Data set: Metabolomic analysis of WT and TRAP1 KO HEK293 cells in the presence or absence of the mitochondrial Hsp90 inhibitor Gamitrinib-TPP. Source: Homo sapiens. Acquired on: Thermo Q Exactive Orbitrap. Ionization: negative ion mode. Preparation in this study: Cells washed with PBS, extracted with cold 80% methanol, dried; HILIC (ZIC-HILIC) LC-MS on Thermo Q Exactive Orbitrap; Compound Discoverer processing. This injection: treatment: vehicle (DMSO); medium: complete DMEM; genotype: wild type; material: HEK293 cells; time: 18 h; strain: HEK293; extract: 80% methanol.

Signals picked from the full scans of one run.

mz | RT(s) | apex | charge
205.035 | 877 | 2.1e5 | -
349.902 | 877 | 1.2e5 | -
186.965 | 877 | 7.8e4 | -
156.936 | 877 | 7.7e4 | -
400.907 | 877 | 7.6e4 | -
358.860 | 877 | 5.1e4 | -
264.951 | 877 | 4.2e4 | -
272.930 | 877 | 4.0e4 | -
331.892 | 877 | 3.7e4 | -
128.072 | 877 | 2.9e4 | -
192.911 | 877 | 2.8e4 | -
118.970 | 877 | 2.7e4 | -
288.950 | 878 | 2.2e5 | -
238.901 | 878 | 1.7e5 | -
228.921 | 878 | 8.2e4 | -
345.025 | 878 | 7.2e4 | -
287.954 | 878 | 5.9e4 | -
210.973 | 878 | 5.0e4 | -
387.036 | 878 | 3.9e4 | -
139.040 | 878 | 3.3e4 | -
254.875 | 878 | 2.7e4 | -
167.979 | 879 | 1.3e5 | -
158.010 | 879 | 6.3e4 | -
232.884 | 879 | 5.6e4 | -
96.965 | 879 | 5.1e4 | -
245.952 | 879 | 4.8e4 | -
384.886 | 879 | 4.4e4 | -
316.878 | 879 | 3.5e4 | -
298.922 | 879 | 2.9e4 | -
246.957 | 879 | 2.9e4 | -
200.945 | 881 | 1.6e5 | -
336.878 | 881 | 8.8e4 | -
314.896 | 881 | 8.7e4 | -
610.119 | 881 | 7.1e4 | -
304.553 | 881 | 5.2e4 | -
91.030 | 881 | 4.2e4 | -
256.971 | 881 | 3.9e4 | -
320.904 | 881 | 3.4e4 | -
155.009 | 881 | 3.4e4 | -
289.950 | 881 | 2.8e4 | -
